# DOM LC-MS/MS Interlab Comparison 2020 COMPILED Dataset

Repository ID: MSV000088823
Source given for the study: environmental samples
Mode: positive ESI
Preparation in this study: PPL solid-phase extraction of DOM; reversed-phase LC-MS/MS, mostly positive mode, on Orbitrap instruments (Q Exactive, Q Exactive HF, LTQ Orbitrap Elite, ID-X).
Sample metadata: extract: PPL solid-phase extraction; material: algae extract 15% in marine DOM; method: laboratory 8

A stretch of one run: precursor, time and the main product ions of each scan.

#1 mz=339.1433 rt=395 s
strong (>30%): 218.012 219.102 247.096 261.112 279.123 307.117 321.133 339.142
medium (5-30%): 159.080 173.096 177.091 187.112 191.107 201.091 205.086 205.122 215.107 229.086 233.081 233.118 243.101 247.133 265.107 275.127 289.106 289.142 293.138 321.169

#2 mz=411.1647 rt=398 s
strong (>30%): 245.117 273.112 287.128 291.121 301.106 305.138 315.123 319.117 333.132 351.142 361.128 365.158 379.137 393.152 411.163
medium (5-30%): 201.091 227.106 231.101 241.086 255.101 259.097 301.142 315.159 329.138 333.168 347.112 361.164 393.189

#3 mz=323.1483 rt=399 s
strong (>30%): 323.146
medium (5-30%): 157.101 161.096 175.075 175.112 189.091 199.112 203.070 203.106 217.086 217.122 221.117 227.106 231.101 231.138 245.081 245.117 249.111 259.096 259.133 263.092 263.127 273.112 277.143 287.127 291.121 305.138 305.175

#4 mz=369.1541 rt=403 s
strong (>30%): 173.096 187.112 189.091 203.107 213.091 217.086 217.122 220.956 231.102 235.096 245.117 249.112 259.097 259.133 263.128 273.112 277.107 291.122 305.101 305.137 309.133 319.117 323.147 337.127 351.142 369.150
medium (5-30%): 205.123 291.160

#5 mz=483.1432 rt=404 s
strong (>30%): 483.142
medium (5-30%): 67.055 69.070 79.055 81.070 93.070 95.086 105.070 107.086 109.101 119.086 121.101 133.101 137.096 139.112 145.101 147.117 149.096 217.125 217.143 220.959 269.156 289.216 337.219 373.128 391.138 405.154 465.134

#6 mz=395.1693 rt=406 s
strong (>30%): 303.122 317.138 345.133 363.143 377.159 395.168
medium (5-30%): 215.107 229.122 243.101 243.138 257.117 261.112 271.132 275.127 285.112 285.148 289.143 299.128 303.159 317.102 321.132 331.153 335.112 335.148 349.164 359.148 363.105 377.196

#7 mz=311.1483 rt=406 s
strong (>30%): 233.117 279.123 311.147
medium (5-30%): 107.086 123.080 149.096 161.096 163.075 173.096 177.091 187.112 191.070 191.106 201.091 205.086 205.122 215.106 219.065 219.102 219.138 233.080 237.112 247.133 251.091 251.128 261.112 265.143 293.138

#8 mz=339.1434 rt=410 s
strong (>30%): 219.102 233.117 247.097 261.112 279.122 307.117 339.141
medium (5-30%): 159.080 173.096 177.091 187.075 191.107 201.091 205.086 205.122 215.106 220.949 229.122 243.101 247.133 261.148 265.106 289.106 289.142 293.137 303.158 321.133 321.169

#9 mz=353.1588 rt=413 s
strong (>30%): 275.128 293.138 321.132 335.148 353.156
medium (5-30%): 173.096 187.111 191.107 201.091 205.086 205.122 215.107 219.110 229.122 233.117 243.101 247.097 247.133 257.117 261.112 275.090 279.122 289.106 289.143 303.122 307.152 317.139 335.184

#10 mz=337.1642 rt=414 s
strong (>30%): 259.133 319.153 337.162
medium (5-30%): 171.117 173.096 189.091 203.107 217.086 217.122 227.107 231.102 231.138 241.122 245.081 245.117 245.154 249.113 259.096 263.128 273.148 277.106 277.143 287.127 291.158 301.143 305.101 305.137 319.117

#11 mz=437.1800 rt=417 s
strong (>30%): 437.178
medium (5-30%): 239.107 241.122 253.122 257.117 267.138 271.132 281.117 285.112 299.127 313.143 317.138 327.123 331.153 341.138 341.175 345.133 359.148 359.184 363.143 373.164 377.159 387.143 391.174 401.159 405.118 405.154 419.169

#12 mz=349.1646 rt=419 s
strong (>30%): 331.153 349.162
medium (5-30%): 171.117 173.096 189.091 211.111 215.046 215.059 215.106 225.127 229.122 243.102 243.138 257.117 257.153 261.113 271.133 275.128 285.148 289.106 289.143 299.127 303.121 303.159 313.143 317.137 331.117 331.189

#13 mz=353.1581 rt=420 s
strong (>30%): 353.157
medium (5-30%): 109.065 173.096 177.091 187.112 191.106 201.091 205.086 215.107 217.910 219.101 229.122 233.081 233.117 243.102 247.096 247.133 257.117 261.112 275.128 279.121 289.107 289.143 293.137 303.123 307.153 321.132 335.148

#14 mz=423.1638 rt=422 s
strong (>30%): 423.163
medium (5-30%): 215.107 220.947 239.106 243.102 271.133 285.112 285.148 299.127 303.122 313.107 313.143 317.138 327.122 327.159 331.118 331.153 345.133 345.168 349.128 359.185 363.141 373.127 373.164 377.156 391.138 405.153 405.189

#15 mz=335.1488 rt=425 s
strong (>30%): 335.147
medium (5-30%): 57.071 101.060 173.096 187.112 201.091 205.122 211.112 215.107 215.897 229.122 229.143 233.117 243.102 243.138 247.133 257.117 257.153 261.112 271.132 275.127 275.164 285.112 289.142 289.179 303.122 317.138 317.174

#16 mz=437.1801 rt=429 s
strong (>30%): 437.178
medium (5-30%): 229.122 241.122 257.117 267.138 271.133 285.112 299.127 313.143 317.137 327.123 331.117 331.154 341.138 345.134 345.169 359.149 359.184 373.127 373.164 377.159 387.143 387.179 391.175 405.117 405.154 419.170 419.205

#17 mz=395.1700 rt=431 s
strong (>30%): 317.138 363.143 395.168
medium (5-30%): 215.107 217.186 229.122 243.101 243.138 257.117 261.112 271.132 275.128 285.112 285.149 289.143 299.127 303.122 303.157 317.173 331.117 331.154 335.147 345.133 345.169 349.163 359.148 377.159 377.195

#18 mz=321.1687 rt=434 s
strong (>30%): 321.168
medium (5-30%): 145.101 157.101 161.096 173.096 187.112 201.091 201.127 215.107 219.101 220.953 229.086 229.122 233.118 243.102 243.138 247.097 247.132 257.154 261.112 261.148 275.128 275.164 285.148 289.105 289.143 303.122 303.159

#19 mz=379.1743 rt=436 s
strong (>30%): 379.173
medium (5-30%): 213.127 231.138 241.122 245.117 255.137 259.133 269.117 273.113 273.148 283.133 287.127 301.143 305.138 319.118 319.153 329.138 333.169 347.111 347.147 361.164
weak (<5%): 185.096 199.112 217.122 227.107 315.123 315.159 343.154

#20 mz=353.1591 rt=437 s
strong (>30%): 353.157
medium (5-30%): 109.101 187.111 191.106 201.091 215.106 219.101 229.123 233.081 233.117 243.101 247.133 257.117 261.112 261.148 275.128 279.122 289.107 289.142 293.137 293.174 303.122 303.159 307.154 321.132 321.169 335.147 335.182

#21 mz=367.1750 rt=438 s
strong (>30%): 215.107 229.122 275.128 289.143 307.152 317.138 335.148 349.163 367.173
medium (5-30%): 173.096 187.112 201.091 217.901 217.915 233.117 243.137 247.097 247.133 257.117 261.112 261.149 271.132 289.107 293.137 303.159 307.116 321.132 321.168

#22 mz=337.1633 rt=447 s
strong (>30%): 337.162
medium (5-30%): 109.065 151.075 171.117 175.112 189.091 199.112 203.107 217.086 217.122 231.101 231.138 235.133 245.080 245.117 245.153 259.097 259.133 263.128 273.148 277.106 277.143 287.127 291.159 305.138 305.173 319.153 319.190

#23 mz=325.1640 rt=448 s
strong (>30%): 205.122 233.117 247.133 265.143 293.137 325.163
medium (5-30%): 83.050 97.065 137.060 145.101 159.080 173.096 177.091 187.112 191.070 191.106 205.086 215.106 219.101 219.138 229.123 233.081 247.097 261.112 265.107 275.128 279.159 307.153

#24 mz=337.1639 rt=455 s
strong (>30%): 259.133 305.138 319.154 337.162
medium (5-30%): 171.117 175.075 189.091 199.112 203.106 213.127 217.086 217.122 227.106 231.102 231.138 235.133 241.122 245.080 245.117 245.154 263.128 273.148 277.106 277.143 287.128 287.164 291.158 319.189

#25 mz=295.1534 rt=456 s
strong (>30%): 217.122 235.133 263.128 295.152
medium (5-30%): 119.086 121.101 123.080 133.101 147.080 147.117 161.096 175.075 175.112 179.106 189.091 189.127 203.070 203.107 217.086 219.223 221.117 231.101 235.097 245.117 249.148 263.091 277.143 277.179

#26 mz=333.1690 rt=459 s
strong (>30%): 333.168
medium (5-30%): 135.080 145.101 171.116 185.096 185.132 199.112 213.091 213.128 217.122 227.107 227.143 231.102 241.122 245.117 245.153 255.101 255.138 259.133 269.154 273.112 273.148 287.128 287.164 301.105 301.143 315.123 315.159

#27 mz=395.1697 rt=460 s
strong (>30%): 395.167
medium (5-30%): 109.065 123.080 173.096 215.107 220.950 229.122 243.102 243.138 257.117 271.133 275.128 285.112 285.148 289.143 299.128 299.163 303.122 303.159 317.138 317.174 331.117 335.147 345.132 345.169 363.143 377.158 377.195

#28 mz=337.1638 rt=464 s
strong (>30%): 337.162
medium (5-30%): 171.117 185.097 199.112 203.107 216.106 216.120 217.086 217.122 227.106 231.101 231.138 241.122 245.117 245.154 259.096 259.133 263.127 273.112 273.148 277.107 277.143 287.129 291.159 305.100 305.138 319.154 319.189

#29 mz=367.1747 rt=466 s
strong (>30%): 215.107 229.122 247.133 271.133 275.128 289.143 307.152 317.138 335.147 367.173
medium (5-30%): 173.096 187.112 201.091 201.127 205.086 219.102 229.086 233.117 243.101 243.138 257.117 261.113 261.148 303.122 303.159 321.167 331.153 349.164

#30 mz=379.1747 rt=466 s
strong (>30%): 379.173
medium (5-30%): 171.117 213.127 215.864 215.878 217.123 227.106 241.122 245.117 255.138 259.133 269.117 269.153 273.148 283.133 287.127 301.143 301.179 305.137 315.159 319.153 329.138 329.174 333.169 347.148 347.185 361.164 361.200

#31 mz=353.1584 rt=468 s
strong (>30%): 293.137 353.156
medium (5-30%): 123.081 145.101 161.096 173.096 187.112 205.122 215.106 219.101 229.123 233.117 243.101 247.133 257.117 261.112 271.133 275.128 279.121 289.108 289.142 303.122 303.159 307.153 321.133 321.169 335.147 335.184

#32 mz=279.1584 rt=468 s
strong (>30%): 261.148 279.158
medium (5-30%): 97.065 107.086 119.086 123.081 145.101 159.080 159.117 163.075 173.096 173.132 177.091 187.112 191.107 201.091 201.127 205.086 205.122 219.101 219.138 220.951 229.122 233.117 233.153 247.096 247.133 261.112

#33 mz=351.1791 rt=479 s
strong (>30%): 351.178
medium (5-30%): 231.101 241.122 245.117 245.154 259.132 273.112 273.148 291.122 291.158 301.143 305.174 319.152 333.169
weak (<5%): 107.086 173.096 185.133 203.106 213.127 227.106 231.138 255.138 259.096 277.143 287.164 305.137 319.116 333.133

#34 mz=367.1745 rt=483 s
strong (>30%): 367.173
medium (5-30%): 107.086 187.112 195.102 201.091 215.107 219.102 229.122 233.117 243.102 243.138 247.132 257.116 261.112 271.133 275.128 289.106 289.143 293.138 303.123 303.158 307.153 317.138 321.168 331.155 335.148 335.184 349.164

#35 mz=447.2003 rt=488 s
strong (>30%): 447.199
medium (5-30%): 109.065 119.086 121.065 227.106 253.122 281.154 295.133 327.159 337.143 337.179 341.139 341.173 351.160 355.153 369.169 373.165 383.184 387.145 387.179 387.217 397.164 401.195 411.215 415.139 415.175 429.190 429.227

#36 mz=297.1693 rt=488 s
strong (>30%): 175.148 219.138 237.148 247.133 265.143 297.168
medium (5-30%): 95.086 107.086 111.044 121.101 123.081 135.117 137.096 145.101 159.117 163.075 163.111 173.132 177.091 187.112 201.127 205.122 229.122 237.112 237.127 265.108 279.159 279.195

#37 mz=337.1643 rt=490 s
strong (>30%): 337.162
medium (5-30%): 157.101 159.117 171.117 189.091 199.112 203.106 217.085 217.122 220.953 227.107 231.101 231.138 241.122 245.117 245.153 259.133 263.127 277.108 277.144 287.127 287.164 291.158 305.101 305.138 305.174 319.153 319.190

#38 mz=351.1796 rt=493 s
strong (>30%): 351.178
medium (5-30%): 189.091 203.107 213.091 213.127 217.123 218.898 231.102 231.138 241.122 245.118 245.153 255.138 259.097 259.133 273.112 273.148 277.144 287.164 287.200 291.122 291.158 301.143 305.174 319.117 319.153 333.168 333.204

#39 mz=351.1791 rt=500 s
strong (>30%): 351.178
medium (5-30%): 145.101 159.117 171.117 175.111 213.091 213.128 217.122 220.950 227.143 231.101 231.138 241.122 245.117 245.154 255.138 259.096 259.133 273.112 273.148 277.143 287.163 291.122 291.159 301.143 305.174 319.153 333.169

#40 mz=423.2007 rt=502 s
strong (>30%): 423.199
medium (5-30%): 95.086 107.086 135.080 153.091 171.117 173.096 193.085 225.127 229.122 243.138 245.117 257.117 271.133 285.148 299.127 299.164 313.142 327.159 331.153 345.169 349.164 359.185 363.180 373.165 391.139 391.173 405.190

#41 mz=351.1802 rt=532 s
strong (>30%): 351.178
medium (5-30%): 107.086 119.086 171.116 199.111 213.127 217.122 220.965 227.142 231.138 241.122 245.153 255.138 259.133 259.169 273.149 273.184 277.142 287.127 287.164 291.158 301.143 301.179 315.157 319.154 319.191 333.170 333.206

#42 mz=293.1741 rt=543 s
strong (>30%): 261.148 293.173
medium (5-30%): 95.050 135.044 219.138 233.153 251.164 265.180
weak (<5%): 173.133 215.143

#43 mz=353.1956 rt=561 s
strong (>30%): 219.138 233.081 261.149 265.107 303.195 321.169 353.194
medium (5-30%): 81.070 83.050 95.086 107.086 109.102 119.086 123.081 163.075 177.091 187.112 205.086 220.967 233.154 243.138 263.128 275.164 275.201 289.143 293.174 303.159 335.185

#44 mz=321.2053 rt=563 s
strong (>30%): 289.180 321.204
medium (5-30%): 81.070 95.086 107.086 109.101 119.086 121.065 135.081 163.075 191.107 219.138 229.122 243.174 261.149 261.185 271.169 289.143 303.195
weak (<5%): 93.070 133.101 137.096 159.080 165.091 173.096 187.112 201.127 293.210

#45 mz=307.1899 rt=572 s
strong (>30%): 247.169 275.164 307.189
medium (5-30%): 81.070 93.070 95.086 107.086 119.086 121.065 121.101 123.081 131.086 133.101 135.080 137.096 145.101 147.080 149.096 159.117 161.096 163.111 220.952 229.158 257.154 261.185 275.200 279.195 289.180

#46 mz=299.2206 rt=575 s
strong (>30%): 299.219
medium (5-30%): 239.200 249.185 267.195
weak (<5%): 57.034 69.071 81.070 83.086 85.065 93.070 95.086 97.102 107.086 109.101 119.086 121.101 123.117 125.096 133.101 135.117 147.117 161.133 203.179 207.138 218.122 221.190 239.143 281.211

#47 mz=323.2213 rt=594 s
strong (>30%): 291.195 323.220
medium (5-30%): 67.055 81.070 93.070 95.086 107.086 109.065 109.101 113.060 119.086 121.101 133.101 135.117 147.117 161.096 163.112 181.122 191.106 216.788 227.128 245.190 255.174 263.201 273.185 291.159 291.231 305.210

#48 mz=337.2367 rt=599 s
strong (>30%): 95.086 113.096 227.179 287.200 301.216 305.211 337.235
medium (5-30%): 81.070 107.086 109.102 119.086 121.101 133.101 135.117 139.016 141.091 159.101 161.096 163.112 179.107 187.148 195.138 201.164 241.195 245.190 259.205 269.190 319.227

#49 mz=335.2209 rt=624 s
strong (>30%): 335.220
medium (5-30%): 67.055 69.070 81.071 83.086 93.070 95.086 105.070 107.086 109.101 119.086 121.101 123.117 131.086 133.101 135.080 135.117 147.117 159.117 220.977 275.200 285.185 303.195 303.232 307.226 317.211 317.248
weak (<5%): 220.960

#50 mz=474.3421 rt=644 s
strong (>30%): 81.071 83.086 93.070 95.086 97.102 107.086 109.065 109.102 111.081 121.101 123.117 125.096 135.117 137.133 220.973 220.989 221.003 221.013 221.023 227.128 241.144 251.201 269.175 283.227 361.237 375.290 393.264 425.290

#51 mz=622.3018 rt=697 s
strong (>30%): 215.000 563.289 622.301
medium (5-30%): 214.986 301.682 307.981 476.246 548.265
weak (<5%): 121.101
